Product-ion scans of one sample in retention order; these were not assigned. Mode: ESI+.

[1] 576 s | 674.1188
117.096 (12), 157.128 (6), 175.138 (10), 313.202 (6), 349.190 (8), 389.251 (13), 418.256 (7), 447.293 (18), 476.299 (6), 505.331 (16), 563.374 (14), 621.420 (12), 639.398 (7), 674.118 (100)

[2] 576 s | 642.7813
99.086 (48), 117.096 (100), 133.092 (59), 157.128 (41), 175.138 (61), 389.257 (40), 405.247 (38), 447.293 (53), 505.338 (60), 563.377 (51), 639.422 (98), 639.762 (45), 640.094 (45), 640.421 (72)

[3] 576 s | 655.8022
117.096 (79), 175.137 (79), 233.178 (40), 389.253 (87), 425.266 (36), 447.295 (96), 483.307 (35), 505.337 (70), 537.327 (36), 563.376 (61), 621.422 (53), 653.425 (100), 653.766 (88), 654.100 (59)

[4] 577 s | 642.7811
99.085 (50), 117.095 (100), 133.090 (68), 157.127 (64), 175.137 (80), 377.217 (48), 389.254 (94), 447.294 (96), 493.300 (50), 505.336 (75), 563.377 (82), 621.417 (65), 639.417 (89), 640.413 (70)

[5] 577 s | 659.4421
117.096 (11), 175.138 (8), 233.179 (6), 363.200 (7), 389.254 (12), 425.265 (7), 447.294 (15), 454.290 (6), 483.306 (6), 505.337 (16), 563.378 (10), 621.420 (9), 653.409 (9), 659.442 (100)

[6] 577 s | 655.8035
117.096 (50), 133.091 (29), 175.137 (37), 233.179 (22), 389.255 (46), 425.267 (23), 447.293 (58), 505.337 (50), 563.377 (35), 595.369 (28), 621.419 (41), 653.427 (97), 653.766 (100), 654.098 (63)

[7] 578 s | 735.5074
87.050 (40), 115.081 (37), 117.096 (100), 133.090 (60), 157.127 (40), 175.137 (79), 177.116 (35), 233.178 (43), 447.298 (32), 505.337 (31), 731.809 (40), 732.148 (52), 732.487 (83), 732.822 (40)

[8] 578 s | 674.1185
117.096 (14), 175.138 (11), 313.200 (8), 349.184 (8), 389.251 (16), 418.259 (8), 447.292 (18), 448.298 (7), 476.299 (9), 505.332 (21), 563.376 (14), 621.419 (16), 639.392 (9), 674.118 (100)

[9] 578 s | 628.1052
89.066 (42), 117.096 (85), 157.127 (51), 175.137 (73), 389.251 (76), 433.279 (40), 447.292 (92), 505.333 (62), 563.378 (72), 565.360 (43), 621.420 (53), 623.401 (43), 625.087 (54), 626.421 (100)

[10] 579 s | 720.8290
87.049 (36), 89.066 (32), 115.079 (29), 117.096 (100), 133.090 (51), 157.127 (51), 175.138 (77), 177.117 (35), 233.177 (32), 447.291 (36), 563.372 (28), 717.473 (43), 717.805 (54), 718.475 (31)

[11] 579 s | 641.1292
117.095 (77), 175.137 (56), 389.253 (72), 432.270 (43), 447.294 (85), 505.336 (76), 563.380 (58), 609.385 (44), 621.417 (47), 637.685 (40), 638.755 (68), 639.089 (100), 639.166 (42), 639.422 (88)

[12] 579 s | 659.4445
117.096 (13), 175.138 (10), 331.211 (7), 389.251 (17), 396.245 (7), 409.271 (8), 447.295 (19), 454.285 (7), 483.309 (7), 505.334 (18), 563.376 (14), 621.420 (13), 653.412 (9), 659.442 (100)

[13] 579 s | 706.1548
87.050 (36), 99.086 (47), 115.080 (47), 117.096 (100), 133.090 (61), 157.127 (47), 175.137 (62), 177.116 (37), 233.178 (42), 447.290 (36), 651.429 (43), 702.798 (56), 703.133 (82), 703.468 (54)

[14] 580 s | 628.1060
117.096 (92), 175.137 (56), 389.252 (81), 391.230 (41), 410.261 (39), 439.280 (44), 447.295 (100), 449.273 (47), 505.336 (90), 563.376 (86), 565.358 (45), 621.418 (71), 623.401 (51), 626.424 (60)

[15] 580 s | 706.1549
89.065 (47), 99.085 (65), 115.080 (66), 117.095 (100), 133.091 (71), 157.126 (59), 175.138 (99), 233.178 (44), 389.247 (44), 505.339 (43), 621.422 (42), 702.801 (82), 703.135 (64), 703.468 (56)

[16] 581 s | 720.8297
99.086 (42), 117.096 (76), 133.091 (54), 157.127 (38), 175.136 (71), 233.178 (40), 389.253 (38), 447.291 (46), 505.335 (47), 621.416 (47), 717.139 (79), 717.475 (100), 717.805 (83), 718.145 (37)

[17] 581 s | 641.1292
117.096 (18), 133.091 (13), 175.138 (15), 389.251 (22), 435.258 (12), 447.294 (20), 505.334 (20), 563.378 (21), 609.384 (12), 621.421 (20), 637.677 (12), 638.754 (95), 639.089 (100), 639.424 (68)

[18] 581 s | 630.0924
117.096 (11), 175.137 (6), 381.242 (6), 389.253 (12), 439.279 (8), 447.294 (18), 468.301 (9), 505.337 (12), 563.376 (9), 621.419 (9), 623.400 (8), 626.669 (6), 628.161 (7), 630.092 (100)

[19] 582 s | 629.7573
117.096 (7), 175.138 (4), 389.253 (8), 391.234 (5), 439.281 (4), 447.295 (10), 449.274 (5), 468.303 (5), 505.336 (9), 563.376 (6), 621.419 (6), 623.399 (5), 626.674 (5), 629.757 (100)

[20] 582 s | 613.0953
117.096 (67), 157.110 (31), 157.126 (30), 175.138 (57), 389.254 (96), 405.249 (51), 417.268 (37), 447.295 (100), 463.291 (44), 475.305 (44), 505.335 (91), 521.331 (43), 563.379 (72), 579.374 (41)

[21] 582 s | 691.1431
99.086 (35), 115.080 (32), 117.096 (100), 133.091 (50), 157.127 (51), 175.138 (67), 233.179 (36), 419.265 (35), 505.331 (47), 651.433 (33), 681.442 (32), 688.127 (50), 688.457 (75), 688.794 (42)

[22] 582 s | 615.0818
117.096 (5), 175.137 (6), 233.178 (3), 313.200 (4), 389.252 (7), 405.249 (4), 417.266 (4), 446.287 (4), 447.295 (10), 463.292 (4), 505.336 (7), 563.379 (6), 579.372 (3), 615.081 (100)

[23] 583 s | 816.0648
117.096 (7), 389.253 (6), 447.295 (9), 505.336 (10), 563.378 (8), 621.419 (8), 679.461 (6), 737.505 (6), 812.893 (9), 813.228 (15), 813.562 (10), 813.898 (6), 814.557 (6), 816.064 (100)

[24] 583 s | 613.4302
117.096 (57), 157.125 (31), 175.136 (30), 371.243 (26), 389.253 (81), 405.247 (38), 417.267 (27), 446.289 (29), 447.294 (100), 463.290 (44), 505.336 (75), 521.329 (28), 563.380 (51), 579.372 (34)

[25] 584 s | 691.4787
99.086 (41), 117.096 (100), 133.091 (46), 157.127 (48), 175.137 (72), 389.252 (56), 447.293 (81), 505.330 (57), 563.374 (61), 621.418 (41), 679.459 (49), 688.123 (67), 688.459 (62), 688.795 (36)

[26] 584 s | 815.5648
117.096 (7), 175.137 (5), 389.253 (7), 447.295 (9), 505.337 (9), 563.377 (8), 621.419 (8), 679.463 (7), 737.503 (6), 812.895 (9), 813.227 (10), 813.563 (10), 813.894 (5), 815.563 (100)

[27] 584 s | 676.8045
99.086 (30), 115.081 (25), 117.096 (66), 157.128 (33), 175.137 (45), 233.180 (27), 447.292 (31), 673.447 (37), 673.782 (49), 673.951 (50), 674.115 (34), 674.205 (100), 674.455 (88), 674.706 (52)

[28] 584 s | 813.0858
117.096 (100), 157.109 (39), 157.127 (55), 175.137 (78), 186.129 (48), 233.179 (53), 389.253 (69), 447.294 (98), 505.337 (82), 563.378 (81), 621.420 (74), 679.462 (64), 737.504 (53), 795.544 (51)

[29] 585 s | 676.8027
117.096 (69), 133.092 (34), 157.126 (33), 175.137 (43), 233.179 (33), 447.294 (39), 505.335 (38), 563.378 (31), 673.449 (34), 673.780 (44), 673.958 (57), 674.205 (100), 674.458 (85), 674.707 (44)

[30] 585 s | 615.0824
117.096 (6), 175.137 (4), 313.201 (4), 331.213 (3), 389.254 (7), 405.247 (4), 417.268 (3), 446.289 (5), 447.294 (10), 504.331 (4), 505.337 (8), 563.380 (5), 579.373 (3), 615.082 (100)

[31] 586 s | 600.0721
117.096 (5), 175.136 (3), 331.213 (3), 389.254 (6), 419.264 (3), 447.295 (6), 453.295 (3), 477.304 (4), 482.315 (3), 505.335 (6), 535.344 (2), 563.377 (5), 593.388 (4), 600.071 (100)

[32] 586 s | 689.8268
117.096 (45), 157.127 (24), 175.138 (41), 349.186 (22), 389.250 (39), 407.226 (20), 447.290 (56), 505.335 (46), 563.375 (39), 621.416 (36), 679.461 (32), 687.453 (90), 687.788 (100), 688.122 (64)

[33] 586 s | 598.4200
117.096 (51), 175.137 (29), 361.223 (31), 389.253 (56), 419.265 (42), 447.295 (100), 453.297 (28), 453.799 (30), 477.304 (36), 505.337 (57), 535.350 (35), 563.379 (51), 593.386 (42), 595.390 (28)

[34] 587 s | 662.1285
99.086 (40), 117.096 (100), 133.090 (40), 157.127 (40), 175.137 (65), 233.179 (37), 389.253 (53), 419.263 (35), 447.294 (64), 505.336 (53), 563.374 (40), 621.422 (38), 658.772 (37), 659.112 (53)

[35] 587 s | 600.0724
117.095 (5), 175.136 (4), 331.214 (3), 389.252 (5), 419.264 (4), 424.276 (3), 447.296 (7), 453.293 (3), 477.307 (3), 505.336 (7), 535.346 (3), 563.375 (4), 593.391 (3), 600.072 (100)

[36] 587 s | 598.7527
117.096 (50), 175.138 (40), 313.203 (32), 331.210 (36), 361.222 (31), 389.253 (89), 395.252 (31), 419.261 (51), 447.296 (100), 453.296 (47), 477.304 (34), 505.337 (58), 563.379 (63), 593.388 (51)

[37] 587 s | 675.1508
117.096 (65), 175.137 (49), 233.178 (29), 389.253 (45), 421.244 (28), 447.294 (59), 454.287 (28), 505.336 (53), 563.377 (42), 621.420 (49), 653.410 (30), 672.777 (100), 673.111 (96), 673.443 (70)

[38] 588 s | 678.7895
117.096 (11), 175.137 (7), 389.254 (9), 409.270 (6), 447.295 (11), 454.287 (8), 483.307 (7), 505.335 (11), 512.327 (6), 563.377 (10), 621.419 (11), 675.450 (8), 675.948 (6), 678.789 (100)

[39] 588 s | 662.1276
99.086 (47), 115.081 (42), 117.096 (100), 157.126 (44), 175.137 (67), 233.178 (42), 377.217 (40), 389.252 (72), 447.294 (92), 505.334 (79), 563.376 (64), 609.386 (47), 621.421 (56), 659.106 (41)

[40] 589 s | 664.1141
117.096 (9), 133.090 (6), 175.137 (8), 380.248 (5), 389.251 (11), 403.250 (5), 432.272 (7), 447.294 (12), 461.292 (7), 490.316 (5), 505.334 (10), 563.375 (8), 621.420 (9), 664.113 (100)

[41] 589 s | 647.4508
117.096 (100), 157.127 (60), 175.136 (56), 389.252 (60), 447.293 (75), 449.275 (39), 505.335 (60), 535.344 (39), 563.378 (49), 593.385 (37), 621.421 (58), 644.096 (65), 644.431 (87), 644.768 (39)

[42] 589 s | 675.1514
117.096 (37), 175.137 (27), 233.180 (18), 389.254 (29), 447.294 (33), 454.285 (21), 505.336 (32), 563.378 (24), 621.420 (25), 649.104 (17), 653.411 (22), 672.776 (90), 673.112 (100), 673.446 (70)

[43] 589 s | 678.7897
117.096 (13), 389.253 (15), 425.263 (7), 447.296 (16), 454.289 (9), 483.306 (8), 505.335 (13), 512.328 (7), 541.347 (7), 563.377 (12), 621.419 (11), 653.409 (8), 675.449 (7), 678.788 (100)

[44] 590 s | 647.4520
99.086 (41), 117.096 (100), 175.137 (66), 389.253 (69), 391.234 (51), 447.295 (80), 449.275 (41), 468.300 (40), 505.336 (64), 507.314 (39), 563.376 (67), 621.420 (55), 623.402 (49), 644.431 (44)

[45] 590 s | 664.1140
117.096 (9), 133.091 (5), 175.136 (6), 389.253 (10), 403.252 (5), 409.270 (5), 432.271 (7), 447.294 (13), 461.291 (8), 490.314 (5), 505.336 (10), 563.375 (8), 621.420 (9), 664.113 (100)

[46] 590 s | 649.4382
117.096 (8), 133.090 (6), 175.138 (8), 389.254 (11), 410.259 (6), 439.279 (6), 447.293 (13), 449.272 (6), 497.321 (6), 505.335 (11), 563.375 (8), 621.420 (8), 623.397 (5), 649.439 (100)

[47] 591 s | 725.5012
87.050 (32), 99.085 (35), 117.096 (88), 133.092 (60), 157.127 (46), 175.137 (61), 233.178 (52), 651.428 (29), 681.440 (30), 709.471 (33), 721.986 (30), 722.144 (68), 722.481 (100), 722.816 (55)

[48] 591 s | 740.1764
99.086 (68), 115.080 (35), 117.096 (100), 133.091 (47), 157.127 (34), 175.137 (68), 233.178 (40), 447.294 (34), 505.338 (34), 621.415 (34), 736.487 (85), 736.820 (81), 737.157 (46), 737.498 (60)

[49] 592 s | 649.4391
117.096 (11), 175.137 (6), 389.253 (10), 391.232 (6), 439.281 (7), 447.294 (14), 449.272 (5), 468.301 (6), 497.322 (6), 505.335 (11), 563.377 (10), 621.419 (7), 623.403 (6), 649.439 (100)

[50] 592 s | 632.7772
117.096 (93), 157.128 (47), 175.138 (57), 389.253 (79), 405.248 (41), 447.297 (100), 463.292 (52), 505.336 (82), 521.331 (43), 563.378 (67), 579.373 (42), 621.418 (69), 629.424 (48), 629.755 (50)

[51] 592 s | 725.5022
99.086 (44), 117.096 (100), 133.091 (76), 157.128 (43), 175.137 (88), 177.117 (38), 233.178 (48), 447.291 (33), 505.333 (37), 721.807 (66), 721.990 (36), 722.146 (85), 722.479 (97), 722.814 (35)

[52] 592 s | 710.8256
99.086 (49), 115.081 (40), 117.095 (100), 133.090 (40), 157.127 (55), 175.139 (78), 177.117 (36), 233.179 (39), 463.290 (33), 477.306 (37), 651.431 (34), 707.470 (66), 707.804 (87), 708.141 (68)

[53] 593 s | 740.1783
99.087 (42), 117.096 (85), 175.137 (57), 233.179 (34), 389.252 (41), 447.294 (52), 505.336 (38), 563.379 (36), 621.419 (38), 679.462 (36), 736.485 (70), 736.822 (100), 737.153 (49), 737.498 (67)

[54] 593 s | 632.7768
117.096 (79), 133.091 (35), 175.137 (68), 389.254 (82), 405.249 (45), 417.266 (43), 446.288 (44), 447.294 (100), 463.288 (48), 505.336 (93), 521.329 (44), 563.377 (74), 579.372 (46), 621.418 (67)

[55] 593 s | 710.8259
89.066 (41), 115.080 (42), 117.096 (100), 133.090 (44), 157.126 (48), 175.137 (97), 233.179 (40), 389.251 (38), 447.291 (46), 505.333 (41), 679.459 (41), 707.474 (92), 707.805 (72), 708.138 (44)

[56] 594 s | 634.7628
117.096 (9), 175.137 (6), 389.253 (11), 405.250 (6), 417.268 (6), 446.288 (7), 447.296 (12), 463.289 (5), 475.307 (6), 504.332 (6), 505.336 (11), 563.377 (8), 621.421 (8), 634.763 (100)

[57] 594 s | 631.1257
117.096 (77), 175.137 (57), 389.253 (90), 405.250 (62), 417.269 (48), 446.289 (55), 447.295 (100), 463.290 (48), 504.326 (46), 505.337 (97), 521.331 (49), 563.377 (75), 579.374 (54), 621.418 (60)

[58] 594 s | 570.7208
175.135 (2), 331.213 (3), 371.243 (2), 380.247 (2), 389.253 (6), 409.265 (2), 438.290 (2), 447.294 (7), 448.298 (2), 467.311 (2), 505.337 (6), 506.344 (2), 563.381 (6), 570.721 (100)

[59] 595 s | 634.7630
117.096 (7), 389.254 (11), 405.247 (7), 409.270 (6), 417.268 (7), 446.288 (8), 447.295 (11), 463.290 (5), 475.308 (6), 504.329 (5), 505.336 (11), 563.379 (10), 621.417 (9), 634.762 (100)

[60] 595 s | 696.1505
99.086 (42), 115.080 (36), 117.096 (100), 133.090 (60), 157.126 (41), 175.137 (68), 233.179 (40), 389.254 (38), 447.293 (47), 475.308 (33), 679.462 (36), 692.799 (48), 693.129 (86), 693.461 (56)

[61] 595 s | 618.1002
117.095 (83), 175.137 (46), 361.220 (51), 389.253 (87), 395.256 (48), 419.263 (70), 424.274 (48), 447.295 (100), 477.303 (59), 505.337 (95), 535.344 (51), 563.377 (88), 593.389 (58), 615.672 (44)

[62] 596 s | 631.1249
117.096 (62), 175.137 (41), 389.253 (73), 405.248 (46), 446.287 (53), 447.294 (100), 463.290 (41), 475.311 (39), 505.336 (87), 521.331 (41), 563.378 (64), 579.370 (45), 621.416 (65), 628.748 (33)

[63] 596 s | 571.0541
117.096 (2), 175.137 (2), 313.201 (2), 331.212 (3), 380.243 (2), 389.253 (5), 409.268 (3), 438.293 (2), 438.795 (2), 447.294 (9), 448.295 (2), 505.336 (4), 563.375 (5), 571.054 (100)

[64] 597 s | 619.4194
117.096 (6), 175.137 (4), 361.222 (3), 389.253 (6), 419.263 (4), 447.296 (9), 453.296 (3), 477.305 (4), 482.316 (3), 505.337 (6), 535.347 (3), 563.378 (6), 593.389 (4), 619.419 (100)

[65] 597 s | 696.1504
115.080 (47), 117.096 (100), 133.091 (40), 157.127 (42), 175.137 (69), 233.178 (40), 389.253 (55), 447.294 (67), 505.336 (58), 563.379 (55), 621.419 (42), 679.457 (49), 692.794 (54), 693.130 (59)

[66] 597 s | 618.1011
117.096 (66), 175.138 (40), 361.222 (45), 389.252 (99), 395.255 (36), 419.264 (50), 424.275 (35), 447.294 (100), 453.295 (37), 477.306 (50), 505.335 (82), 535.347 (42), 563.377 (56), 593.389 (47)

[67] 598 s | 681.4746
99.086 (43), 117.096 (100), 133.091 (52), 157.127 (46), 175.138 (71), 389.252 (52), 447.294 (61), 505.335 (46), 563.376 (42), 678.118 (57), 678.454 (71), 678.787 (41), 679.190 (47), 679.451 (90)

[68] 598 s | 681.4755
117.096 (100), 133.090 (57), 157.127 (56), 175.138 (86), 233.179 (49), 389.253 (61), 447.293 (80), 505.336 (80), 563.381 (63), 621.419 (54), 678.121 (65), 678.453 (73), 679.193 (50), 679.456 (85)

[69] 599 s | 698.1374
117.096 (10), 175.137 (7), 389.254 (10), 425.265 (6), 447.295 (11), 454.287 (7), 483.306 (6), 505.336 (11), 512.328 (6), 541.349 (5), 563.378 (9), 621.418 (8), 679.460 (10), 698.137 (100)

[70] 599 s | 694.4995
117.096 (51), 175.137 (45), 233.178 (23), 389.254 (39), 425.266 (25), 447.295 (43), 505.338 (37), 563.378 (37), 621.419 (39), 653.412 (23), 679.465 (32), 692.125 (77), 692.460 (100), 692.795 (69)

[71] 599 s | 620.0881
117.096 (7), 175.137 (5), 389.254 (9), 395.254 (6), 409.270 (5), 419.264 (7), 424.274 (7), 447.296 (10), 453.294 (5), 477.307 (5), 482.315 (5), 505.337 (9), 563.380 (8), 620.088 (100)

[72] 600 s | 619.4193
117.096 (5), 175.137 (4), 313.200 (3), 361.222 (3), 389.254 (7), 419.263 (4), 424.275 (4), 447.296 (7), 477.308 (3), 505.337 (7), 535.346 (3), 563.380 (6), 593.391 (3), 619.420 (100)

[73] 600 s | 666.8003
117.096 (54), 175.137 (52), 233.179 (30), 389.254 (44), 447.294 (37), 505.339 (37), 563.379 (38), 621.421 (36), 663.198 (45), 663.448 (100), 663.700 (51), 663.783 (51), 663.950 (33), 664.114 (30)

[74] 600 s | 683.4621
117.097 (8), 175.138 (5), 389.254 (9), 409.268 (5), 432.275 (6), 447.295 (10), 461.297 (7), 490.314 (5), 505.336 (10), 563.378 (7), 609.386 (5), 621.419 (8), 679.461 (7), 683.463 (100)

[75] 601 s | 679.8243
117.096 (51), 133.091 (27), 175.138 (39), 389.254 (34), 432.273 (24), 447.296 (53), 490.315 (26), 505.337 (43), 563.377 (38), 621.422 (38), 667.425 (25), 677.450 (92), 677.785 (100), 678.118 (72)

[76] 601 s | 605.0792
117.097 (3), 175.137 (4), 313.203 (3), 389.253 (5), 402.264 (4), 431.283 (4), 433.280 (4), 447.296 (6), 460.306 (3), 491.321 (4), 505.338 (5), 549.364 (3), 563.379 (4), 605.078 (100)

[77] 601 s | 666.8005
99.087 (46), 117.096 (92), 175.138 (65), 389.254 (57), 447.295 (85), 505.338 (68), 563.377 (60), 565.359 (39), 621.422 (56), 623.400 (41), 663.201 (42), 663.449 (100), 663.700 (39), 663.783 (39)

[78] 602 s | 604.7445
117.097 (4), 375.237 (3), 389.257 (5), 402.263 (3), 409.270 (2), 433.280 (3), 447.297 (6), 460.304 (3), 489.328 (3), 491.321 (3), 505.338 (4), 549.365 (3), 563.379 (5), 604.744 (100)

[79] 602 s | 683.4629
117.096 (10), 175.138 (7), 389.254 (11), 403.252 (7), 409.268 (6), 432.274 (6), 447.295 (12), 461.294 (9), 490.314 (7), 505.336 (11), 563.377 (8), 621.420 (9), 679.464 (9), 683.463 (100)

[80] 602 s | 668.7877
117.096 (8), 175.137 (6), 380.249 (5), 389.253 (8), 410.262 (6), 439.282 (5), 447.294 (10), 449.274 (5), 468.302 (6), 497.324 (5), 505.336 (8), 563.378 (9), 621.419 (7), 668.787 (100)

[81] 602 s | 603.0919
117.097 (65), 175.137 (53), 373.240 (49), 375.238 (50), 389.255 (91), 409.272 (47), 431.285 (60), 433.280 (76), 447.296 (100), 489.325 (42), 491.320 (73), 505.336 (80), 549.367 (57), 563.382 (67)

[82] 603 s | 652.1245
117.096 (93), 157.127 (41), 175.137 (61), 233.180 (50), 389.254 (65), 405.248 (52), 446.288 (40), 447.296 (100), 463.290 (56), 505.335 (83), 563.378 (78), 579.373 (50), 621.419 (67), 637.415 (49)

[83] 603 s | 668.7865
117.096 (9), 175.136 (6), 380.248 (5), 389.253 (9), 409.268 (6), 410.261 (8), 438.290 (5), 439.281 (7), 447.295 (11), 468.304 (6), 505.337 (9), 563.377 (7), 621.419 (8), 668.787 (100)

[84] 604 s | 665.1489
117.097 (46), 175.138 (36), 389.254 (47), 447.294 (52), 468.303 (31), 497.324 (28), 505.335 (47), 563.379 (45), 621.419 (40), 662.776 (77), 662.949 (61), 663.108 (89), 663.201 (73), 663.447 (100)

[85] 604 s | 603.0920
117.097 (55), 175.137 (52), 373.241 (36), 375.238 (53), 389.253 (80), 402.261 (46), 431.282 (46), 433.279 (75), 447.296 (95), 460.304 (51), 491.324 (49), 505.337 (100), 549.360 (55), 563.377 (84)

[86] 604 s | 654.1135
117.096 (8), 389.253 (8), 405.248 (5), 417.267 (5), 446.288 (5), 447.294 (11), 505.335 (8), 563.379 (9), 621.419 (8), 637.415 (6), 651.943 (6), 652.194 (11), 652.444 (10), 654.111 (100)

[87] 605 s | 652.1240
99.086 (48), 117.096 (100), 175.138 (66), 389.254 (88), 405.249 (52), 417.267 (53), 446.288 (53), 447.294 (97), 463.288 (56), 505.337 (98), 521.332 (48), 563.378 (82), 621.419 (80), 637.414 (59)

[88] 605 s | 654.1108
117.096 (7), 389.254 (10), 405.249 (6), 417.268 (7), 446.288 (6), 447.294 (10), 463.290 (6), 505.337 (12), 563.378 (9), 621.419 (7), 651.942 (8), 652.193 (9), 652.444 (8), 654.111 (100)

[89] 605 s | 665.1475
117.096 (34), 175.138 (25), 389.254 (27), 439.282 (18), 447.295 (40), 449.274 (17), 505.336 (31), 563.379 (26), 621.419 (26), 662.775 (92), 662.948 (42), 663.109 (100), 663.199 (53), 663.445 (98)

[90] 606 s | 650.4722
117.096 (76), 175.138 (67), 389.254 (76), 405.248 (50), 417.265 (44), 446.288 (56), 447.295 (100), 463.289 (48), 475.309 (48), 505.336 (85), 563.379 (84), 579.373 (45), 621.419 (69), 637.415 (54)

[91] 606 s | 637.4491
117.096 (78), 175.137 (53), 389.252 (66), 419.263 (53), 447.295 (100), 453.296 (40), 477.304 (48), 505.337 (72), 535.350 (42), 563.377 (63), 593.387 (48), 621.419 (68), 635.169 (71), 635.420 (58)

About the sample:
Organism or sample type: Mus musculus
Mass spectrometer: impact
Treatment: uninfected control
Time: day 3 post-infection
Extract: 50% methanol
Material: feces
Latitude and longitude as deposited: 32.84 N, 117.26 W
Method: LC-MS C18 positive ESI, maXis Impact
Infection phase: post
Health: healthy
